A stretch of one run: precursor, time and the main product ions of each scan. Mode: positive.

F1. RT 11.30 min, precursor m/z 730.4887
strong (25-100%): 74.0971 183.1624
weak (0-25%): 57.0709 147.1857 184.1657 185.1594 292.2283 294.2253 401.2924 403.2921

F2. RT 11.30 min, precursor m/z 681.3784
strong (25-100%): 74.0970 132.0553
weak (0-25%): 57.0705 75.1003 96.0787 134.0520 183.1623 185.1591 205.1441 207.1417 220.0960 241.1205 243.1176 352.1844

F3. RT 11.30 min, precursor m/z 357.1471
strong (25-100%): 357.1467
weak (0-25%): 73.0475 74.0970 91.0579 287.0079

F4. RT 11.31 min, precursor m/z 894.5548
strong (25-100%): 74.0971 183.1625 185.1597
weak (0-25%): 147.1856 292.2277 294.2234 303.3181 303.3543 307.2376 347.8374 401.2933 403.2924 405.2875 779.2882

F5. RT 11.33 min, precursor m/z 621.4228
strong (25-100%): 74.0971 183.1625
weak (0-25%): 57.0707 147.1858 185.1594

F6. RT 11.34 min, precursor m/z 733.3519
strong (25-100%): 74.0971
weak (0-25%): 57.0706 75.1003 147.1860 148.1894 183.1625 184.1659 185.1592 186.1632 217.0799 303.3212 367.2685 403.2924 404.2992

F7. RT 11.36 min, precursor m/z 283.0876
strong (25-100%): 74.0971
weak (0-25%): 57.0705 74.5334 74.6972 88.3008 104.6888 114.5865 217.5672 217.5942 232.6223

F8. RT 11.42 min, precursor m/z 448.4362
strong (25-100%): 74.0971
weak (0-25%): 57.0706 57.0734 73.0096 217.7879 282.2467 303.3172 351.6586

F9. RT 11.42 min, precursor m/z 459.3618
strong (25-100%): 74.0971
weak (0-25%): 57.0706 106.9352 111.1046 132.0556 201.9416 217.7592 235.0520 291.1140 347.1776 430.0617

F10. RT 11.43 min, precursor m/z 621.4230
strong (25-100%): 74.0971 183.1624
weak (0-25%): 51.0202 144.0449 147.1858 185.1592 260.2095 273.8789 303.3299 415.8334 453.2036 621.4245

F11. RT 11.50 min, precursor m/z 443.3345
strong (25-100%): 443.3365
weak (0-25%): 74.0970 80.9485 160.1130 185.0299 303.3285 355.2478 385.1786

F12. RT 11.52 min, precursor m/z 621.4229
strong (25-100%): 74.0970 183.1622
weak (0-25%): 67.0237 73.9252 185.1593 194.1320 303.3163

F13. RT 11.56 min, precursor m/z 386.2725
strong (25-100%): 74.0971
weak (0-25%): 57.0706 89.1034

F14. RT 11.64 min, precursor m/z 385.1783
strong (25-100%): 385.1792
weak (0-25%): 61.9253 74.0970 78.9869 80.9485 296.0420

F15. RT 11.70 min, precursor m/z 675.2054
strong (25-100%): 540.1144 675.2059
weak (0-25%): 50.9303 56.9550 68.9756 129.9870 178.1189 303.3121 303.3436 344.1680 423.3762 572.0986

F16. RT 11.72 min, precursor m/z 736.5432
strong (25-100%): 74.0971
weak (0-25%): 57.0706 327.0781 383.1406 439.2034 495.2660 551.3282 607.3923 663.4525

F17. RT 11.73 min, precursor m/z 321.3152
strong (25-100%): 55.0549 57.0707 67.0549 69.0705 81.0704 83.0861 95.0860 97.1016 109.1015 111.1170 121.1013 135.1169 303.3063 321.3142

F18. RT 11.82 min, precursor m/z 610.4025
strong (25-100%): 74.0971
weak (0-25%): 57.0707 169.8859 209.7916 217.0790 303.3230 357.1565 365.8705 514.6523 561.4724

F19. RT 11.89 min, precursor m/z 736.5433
strong (25-100%): 74.0971
weak (0-25%): 57.0705 80.9486 293.7002 357.1472 383.1401 439.2049 492.6779 495.2661 540.2792 551.3260 607.3938 608.5506 635.6076

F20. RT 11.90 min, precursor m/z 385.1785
strong (25-100%): 385.1816
weak (0-25%): 67.0505 70.9914 74.0968 303.3053 303.3419

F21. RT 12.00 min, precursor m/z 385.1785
strong (25-100%): 385.1824
weak (0-25%): 72.8891 74.0971 154.0130 275.9172 355.1620

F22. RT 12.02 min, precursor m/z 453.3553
strong (25-100%): 453.3551
weak (0-25%): 58.9876 303.3193 385.1807

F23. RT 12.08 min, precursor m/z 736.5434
strong (25-100%): 74.0971
weak (0-25%): 57.0706 98.0006 288.0095 303.3076 303.3416 357.1466 495.2651 551.3228 556.3691 596.4184

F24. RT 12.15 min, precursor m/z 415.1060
strong (25-100%): 357.1468
weak (0-25%): 80.9485 82.9455 84.1124 90.9774 91.0580 218.1566 260.0485 303.3281 345.1591 398.1752

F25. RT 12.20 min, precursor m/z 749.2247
strong (25-100%): 614.1317 749.2250
weak (0-25%): 74.0972 156.1750 303.3301 357.1473 482.7010 509.3506 599.1104 646.1216

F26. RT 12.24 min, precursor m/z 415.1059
strong (25-100%): 80.9484 357.1471
weak (0-25%): 82.9455 90.9771 218.1462 277.9954 282.1082 303.3416 344.9723 361.8180 361.8772 371.2332 388.0410 398.1733

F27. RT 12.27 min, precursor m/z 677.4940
strong (25-100%): 74.0971
weak (0-25%): 65.0020 168.1148 173.8160 303.3247 313.9966 357.1451

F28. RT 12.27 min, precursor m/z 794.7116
strong (25-100%): 513.4399 794.7115
weak (0-25%): 74.0971 159.8632 217.8318 303.3307 418.9871 550.1389 621.7593 630.0762 645.7379

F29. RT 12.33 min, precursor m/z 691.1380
strong (25-100%): 216.8138 691.1375
weak (0-25%): 70.0661 74.0971 80.9485 96.9563 268.2975 303.3256 357.1461 414.2858

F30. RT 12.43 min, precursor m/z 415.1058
strong (25-100%): 80.9484 357.1478
weak (0-25%): 59.0734 82.9455 119.0057 238.8302 303.3145

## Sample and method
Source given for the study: environmental samples
Mass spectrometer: Q Exactive HF
Preparation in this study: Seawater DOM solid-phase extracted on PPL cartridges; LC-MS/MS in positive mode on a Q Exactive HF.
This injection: setting: incubation experiment E1; material: seawater dissolved organic matter; method: LC-MS/MS positive mode, Q Exactive HF; extract: PPL solid-phase extraction
Study: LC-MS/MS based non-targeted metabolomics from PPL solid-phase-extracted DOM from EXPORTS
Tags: DOM, LC-MS/MS
